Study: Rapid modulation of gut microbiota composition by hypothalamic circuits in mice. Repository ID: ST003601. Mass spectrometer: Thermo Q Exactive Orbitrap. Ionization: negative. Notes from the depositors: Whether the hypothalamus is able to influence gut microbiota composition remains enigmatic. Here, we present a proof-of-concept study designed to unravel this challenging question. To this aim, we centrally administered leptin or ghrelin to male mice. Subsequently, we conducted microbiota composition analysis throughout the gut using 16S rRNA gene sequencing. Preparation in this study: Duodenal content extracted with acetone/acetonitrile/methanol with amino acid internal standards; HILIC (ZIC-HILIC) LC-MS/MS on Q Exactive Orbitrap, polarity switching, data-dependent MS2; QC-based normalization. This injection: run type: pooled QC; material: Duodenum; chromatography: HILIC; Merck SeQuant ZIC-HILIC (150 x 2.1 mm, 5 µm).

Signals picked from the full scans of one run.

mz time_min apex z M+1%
61.986 0.24 5.3e4 - -
87.973 0.24 4.0e4 - -
112.983 0.29 5.2e4 - -
210.932 0.29 1.8e4 - -
173.966 0.35 4.7e4 - -
118.932 0.40 4.3e4 - -
247.988 0.40 2.0e4 - -
112.991 0.46 5.5e4 - -
146.923 0.46 3.5e4 - -
228.900 0.46 2.7e4 - -
83.026 0.51 3.7e5 - -
82.972 0.51 3.7e5 - -
419.011 0.51 3.3e4 - -
157.052 0.51 2.1e4 - -
94.017 0.51 2.1e4 - -
68.996 0.57 8.7e5 - -
140.987 0.57 7.9e4 - -
193.880 0.57 5.1e4 - -
183.017 0.57 2.1e4 - -
91.002 0.62 5.3e5 - -
69.009 0.62 8.7e4 - -
137.000 0.62 5.5e4 - -
232.932 0.62 4.0e4 - -
68.014 0.62 2.4e4 - -
156.068 0.62 1.9e4 - -
159.067 0.67 5.6e4 - -
162.032 0.67 4.1e4 - -
193.088 0.67 2.2e4 - -
177.914 0.67 2.1e4 - -
126.937 0.73 8.6e5 - -
132.869 0.73 8.3e5 - -
405.195 0.78 3.0e5 - -
309.174 0.84 9.1e5 - -
467.299 0.84 9.0e5 - -
565.285 0.84 4.4e5 - -
333.171 0.84 1.4e5 - -
279.233 0.89 7.5e5 1 23
361.203 0.89 5.0e5 - -
281.248 0.89 2.5e5 - -
347.187 0.89 1.8e5 - -
209.067 0.89 5.3e4 - -
389.201 0.95 5.6e5 - -
393.193 0.95 5.3e5 - -
391.179 0.95 4.7e5 - -
375.185 0.95 4.6e5 - -
377.198 0.95 4.0e5 - -
375.276 0.95 3.7e5 - -
435.277 0.95 2.5e5 - -
363.182 0.95 2.5e5 - -
327.218 0.95 2.3e5 - -
495.332 0.95 2.2e5 - -
325.239 0.95 2.0e5 - -
407.211 0.95 1.9e5 - -
379.213 0.95 1.6e5 - -
365.198 0.95 1.4e5 - -
255.233 0.95 1.0e5 - -
365.247 0.95 8.5e4 - -
349.166 0.95 7.5e4 - -
117.057 1.00 4.7e5 - -
349.241 1.00 3.3e5 - -
187.098 1.00 3.1e5 - -
158.083 1.00 2.3e5 - -
90.981 1.00 1.8e5 - -
79.957 1.00 1.4e5 - -
307.194 1.00 1.3e5 - -
102.021 1.00 1.2e5 - -
193.036 1.00 3.6e4 - -
135.972 1.06 5.3e5 - -
515.266 1.06 3.7e5 - -
96.010 1.06 3.3e5 - -
166.016 1.06 2.2e5 - -
323.128 1.06 1.5e5 - -
128.934 1.12 8.5e5 - -
331.122 1.12 5.5e5 - -
313.099 1.12 5.1e5 1 12
235.026 1.12 3.6e5 - -
376.235 1.12 2.0e5 - -
280.061 1.12 8.9e4 - -
178.978 1.12 6.2e4 - -
150.002 1.12 4.7e4 - -
340.119 1.18 8.7e5 1 11
148.045 1.18 6.4e5 - -
138.021 1.18 4.9e5 - -
185.083 1.18 3.6e5 - -
121.006 1.18 3.1e5 - -
187.135 1.18 1.6e5 - -
395.208 1.18 1.6e5 - -
254.080 1.18 1.3e5 - -
233.155 1.18 1.1e5 - -
132.050 1.18 9.4e4 - -
137.000 1.18 8.0e4 - -
136.053 1.18 8.0e4 - -
316.131 1.18 7.6e4 - -
156.006 1.18 6.5e4 - -
416.265 1.18 6.5e4 - -
69.009 1.18 5.8e4 - -
82.947 1.18 4.8e4 - -
388.969 1.18 3.4e4 - -
221.013 1.23 8.2e5 - -
141.925 1.23 7.2e5 - -
271.228 1.23 5.5e5 - -
281.099 1.23 4.3e5 - -
441.241 1.23 4.1e5 - -
171.067 1.23 2.2e5 - -
118.017 1.23 1.2e5 - -
109.042 1.23 1.1e5 - -
125.930 1.29 8.9e5 - -
61.986 1.29 5.4e5 - -
113.990 1.29 4.3e5 - -
218.966 1.29 4.1e5 - -
101.025 1.29 3.8e5 - -
227.129 1.29 3.0e5 - -
329.233 1.29 2.7e5 - -
436.255 1.29 2.1e5 - -
191.011 1.29 1.6e5 - -
126.930 1.29 1.1e5 - -
471.311 1.29 8.1e4 - -
285.171 1.34 8.2e5 - -
287.036 1.34 8.0e5 - -
235.065 1.34 7.4e5 - -
127.041 1.34 6.5e5 - -
201.114 1.34 5.7e5 - -
377.158 1.34 5.2e5 - -
134.001 1.34 3.8e5 - -
501.322 1.34 3.6e5 - -
387.239 1.34 3.5e5 - -
159.067 1.34 2.8e5 - -
185.119 1.34 2.6e5 - -
371.245 1.34 2.4e5 - -
145.088 1.34 2.3e5 - -
227.093 1.34 2.1e5 - -
369.229 1.34 1.7e5 - -
347.186 1.34 1.5e5 - -
269.139 1.34 1.2e5 - -
179.039 1.34 1.2e5 - -
383.208 1.34 1.1e5 - -
149.048 1.34 9.6e4 - -
164.073 1.34 8.0e4 - -
114.021 1.34 6.0e4 - -
161.083 1.40 8.4e5 - -
133.015 1.40 7.0e5 - -
389.255 1.40 6.9e5 - -
144.925 1.40 6.3e5 - -
283.155 1.40 4.9e5 - -
214.109 1.40 3.5e5 - -
278.106 1.40 2.7e5 - -
100.935 1.40 2.6e5 - -
134.896 1.40 2.5e5 - -
94.005 1.40 2.3e5 - -
71.014 1.40 2.1e5 - -
349.202 1.40 1.8e5 - -
299.150 1.40 1.0e5 - -
135.021 1.40 9.3e4 - -
381.193 1.40 7.1e4 - -
140.037 1.40 6.5e4 - -
293.179 1.45 8.5e5 - -
188.094 1.45 7.0e5 - -
175.099 1.45 5.0e5 - -
192.068 1.45 4.3e5 - -
161.047 1.45 4.2e5 - -
195.034 1.45 3.3e5 - -
173.083 1.45 3.1e5 - -
165.031 1.45 1.8e5 - -
209.049 1.45 8.6e4 - -
230.998 1.51 9.2e5 - -
432.221 1.51 7.3e5 - -
349.242 1.51 5.1e5 - -
277.122 1.51 5.0e5 - -
91.991 1.51 4.9e5 - -
142.052 1.51 4.8e5 - -
176.039 1.51 4.1e5 - -
79.957 1.51 4.0e5 - -
391.178 1.51 3.5e5 - -
96.961 1.51 3.4e5 - -
243.124 1.51 2.5e5 - -
125.002 1.51 2.5e5 - -
93.010 1.51 2.5e5 - -
116.908 1.51 2.2e5 - -
79.956 1.51 2.2e5 - -
443.256 1.51 2.1e5 - -
183.005 1.51 2.1e5 - -
118.905 1.51 2.0e5 - -
187.062 1.51 1.9e5 - -
171.078 1.51 1.4e5 - -
175.062 1.56 4.6e5 - -
393.195 1.56 3.6e5 - -
89.031 1.56 3.2e5 - -
235.028 1.56 2.8e5 - -
344.154 1.56 2.2e5 - -
583.294 1.56 2.1e5 - -
192.982 1.56 1.2e5 - -
188.950 1.61 5.1e5 - -
248.097 1.61 1.3e5 - -
220.029 1.61 1.1e5 - -
239.027 1.61 1.1e5 - -
127.016 1.61 9.9e4 - -
391.271 1.61 9.8e4 - -
208.986 1.67 9.1e5 - -
204.982 1.67 7.7e5 - -
385.187 1.67 7.4e5 - -
236.005 1.67 7.2e5 - -
260.023 1.67 6.8e5 - -
401.219 1.67 5.7e5 - -
261.007 1.67 5.1e5 - -
353.034 1.67 3.3e5 - -
469.281 1.67 2.5e5 - -
243.968 1.67 1.3e5 - -
121.031 1.67 9.7e4 - -
174.024 1.67 8.2e4 - -
137.037 1.72 4.1e5 - -
388.180 1.72 3.7e5 - -
174.078 1.72 2.9e5 - -
139.008 1.72 1.8e5 - -
415.201 1.72 1.4e5 - -
358.170 1.72 1.2e5 - -
261.134 1.72 1.1e5 - -
327.093 1.72 8.9e4 - -
102.021 1.72 4.1e4 - -
133.052 1.78 7.5e5 - -
187.026 1.78 6.8e5 - -
188.094 1.78 6.4e5 - -
71.014 1.78 6.2e5 - -
379.213 1.78 2.9e5 - -
275.023 1.78 2.6e5 - -
465.322 1.78 2.4e5 - -
492.278 1.78 2.3e5 - -
377.197 1.78 1.9e5 - -
279.000 1.78 1.7e5 - -
84.010 1.78 1.6e5 - -
303.083 1.78 1.3e5 - -
230.104 1.78 1.1e5 - -
425.218 1.78 8.5e4 - -
411.203 1.78 7.2e4 - -
68.996 1.83 8.2e5 - -
159.031 1.83 6.5e5 - -
91.002 1.83 5.0e5 - -
152.987 1.83 4.9e5 - -
73.029 1.83 3.6e5 - -
275.035 1.83 3.1e5 - -
595.276 1.83 1.3e5 - -
152.036 1.83 1.0e5 - -
274.039 1.89 9.2e5 - -
247.028 1.89 8.6e5 - -
462.286 1.89 6.4e5 - -
366.102 1.89 6.4e5 - -
389.092 1.89 4.9e5 - -
480.279 1.89 4.9e5 1 27
413.182 1.89 4.2e5 - -
527.267 1.89 3.9e5 - -
317.034 1.89 3.5e5 - -
629.334 1.89 3.2e5 - -
418.227 1.89 2.5e5 - -
374.165 1.89 1.6e5 - -
543.262 1.89 1.4e5 - -
639.411 1.89 1.3e5 - -
117.008 1.89 9.8e4 - -
100.005 1.89 8.4e4 - -
354.139 1.89 7.8e4 - -
212.991 1.89 7.5e4 - -
399.039 1.94 6.8e5 - -
360.149 1.94 5.5e5 1 20
251.060 1.94 3.2e5 - -
499.273 1.94 3.0e5 - -
362.164 1.94 2.9e5 - -
416.212 1.94 2.8e5 1 40
259.022 1.94 2.1e5 - -
75.009 1.94 1.9e5 - -
380.216 1.94 8.3e4 - -
517.283 1.94 7.1e4 - -
392.157 1.94 6.0e4 - -
180.880 1.99 5.5e5 - -
227.104 1.99 4.5e5 - -
165.043 1.99 1.7e5 - -
235.065 2.05 7.2e5 - -
127.005 2.05 5.2e5 - -
60.254 2.05 4.0e5 - -
412.180 2.05 4.0e5 - -
157.015 2.05 3.5e5 - -
101.025 2.05 3.1e5 - -
378.159 2.05 2.8e5 - -
478.317 2.05 2.7e5 1 36
151.045 2.05 2.6e5 - -
300.952 2.05 2.5e5 - -
247.076 2.05 2.5e5 - -
390.159 2.05 2.1e5 - -
72.993 2.05 9.7e4 - -
110.001 2.05 8.1e4 - -
290.052 2.10 9.2e5 - -
334.976 2.10 6.5e5 - -
83.014 2.10 4.9e5 - -
525.252 2.10 2.4e5 - -
383.171 2.10 2.1e5 - -
74.025 2.10 1.8e5 - -
339.094 2.10 1.6e5 - -
368.937 2.10 1.5e5 - -
366.940 2.10 1.4e5 - -
336.973 2.10 1.4e5 - -
862.664 2.10 1.2e5 - -
367.087 2.16 6.6e5 - -
289.086 2.16 4.7e5 - -
631.350 2.16 4.6e5 1 31
442.230 2.16 2.6e5 1 27
155.875 2.16 2.3e5 - -
307.067 2.16 7.3e4 - -
865.505 2.21 6.7e5 1 51
224.057 2.21 5.0e5 - -
464.302 2.21 4.5e5 - -
277.086 2.21 1.8e5 - -
117.057 2.21 1.6e5 - -
181.019 2.21 9.4e4 - -
248.024 2.21 7.2e4 - -
181.052 2.27 9.2e5 - -
491.228 2.27 7.9e5 - -
349.003 2.27 7.3e5 - -
203.998 2.27 4.3e5 - -
330.167 2.27 3.3e5 - -
366.144 2.27 2.0e5 - -
515.305 2.27 2.0e5 - -
454.267 2.27 1.7e5 - -
174.060 2.27 1.4e5 - -
209.013 2.27 1.4e5 - -
645.329 2.27 1.2e5 - -
318.102 2.27 1.1e5 - -
138.032 2.27 8.6e4 - -
186.078 2.27 7.6e4 - -
91.012 2.27 6.8e4 - -
172.027 2.27 6.8e4 - -
149.029 2.27 4.8e4 - -
319.140 2.32 8.4e5 - -
376.144 2.32 8.0e5 1 18
253.018 2.32 6.8e5 - -
229.120 2.32 5.3e5 - -
202.073 2.32 4.1e5 - -
381.228 2.32 4.0e5 1 26
390.196 2.32 3.4e5 1 19
249.008 2.32 2.8e5 - -
275.071 2.32 2.7e5 - -
356.154 2.32 2.5e5 - -
442.191 2.32 2.4e5 - -
215.104 2.32 1.9e5 - -
183.005 2.32 1.5e5 - -
531.299 2.32 1.5e5 - -
173.046 2.32 1.5e5 - -
427.234 2.32 1.2e5 - -
425.181 2.32 1.0e5 - -
382.137 2.32 8.9e4 - -
397.246 2.32 8.1e4 - -
351.018 2.38 8.8e5 - -
276.072 2.38 8.6e5 - -
388.180 2.38 7.0e5 1 23
146.047 2.38 5.9e5 - -
150.981 2.38 4.7e5 - -
289.020 2.38 4.7e5 - -
178.000 2.38 3.8e5 - -
503.213 2.38 3.8e5 - -
347.135 2.38 3.8e5 - -
299.000 2.38 2.5e5 - -
450.198 2.38 2.4e5 - -
242.947 2.38 2.4e5 - -
374.128 2.38 2.4e5 - -
295.049 2.38 2.0e5 - -
244.944 2.38 2.0e5 - -
245.114 2.38 1.8e5 - -
152.979 2.38 1.3e5 - -
497.240 2.38 1.1e5 - -
174.078 2.38 1.1e5 - -
140.011 2.38 6.7e4 - -
179.036 2.43 7.6e5 - -
431.229 2.43 5.5e5 1 29
793.505 2.43 3.8e5 - -
540.336 2.43 3.6e5 - -
495.223 2.43 3.5e5 - -
223.058 2.43 2.0e5 - -
79.957 2.43 2.0e5 - -
136.864 2.43 1.9e5 - -
417.214 2.43 1.9e5 - -
376.180 2.43 1.8e5 - -
795.520 2.43 1.6e5 - -
439.070 2.43 1.1e5 - -
162.895 2.43 7.0e4 - -
182.923 2.43 6.6e4 - -
220.963 2.43 6.1e4 - -
153.032 2.43 6.0e4 - -
132.869 2.49 6.7e5 - -
197.976 2.49 6.0e5 - -
334.133 2.49 5.1e5 1 13
203.021 2.49 3.9e5 - -
178.967 2.49 3.4e5 - -
82.972 2.49 3.0e5 - -
463.155 2.49 2.6e5 - -
445.208 2.49 2.5e5 - -
357.178 2.49 1.7e5 - -
293.051 2.49 1.7e5 - -
403.155 2.49 1.5e5 - -
451.198 2.49 1.3e5 - -
127.016 2.49 8.1e4 - -
73.971 2.49 7.7e4 - -
223.046 2.49 6.9e4 - -
136.972 2.49 4.7e4 - -
379.139 2.54 8.5e5 - -
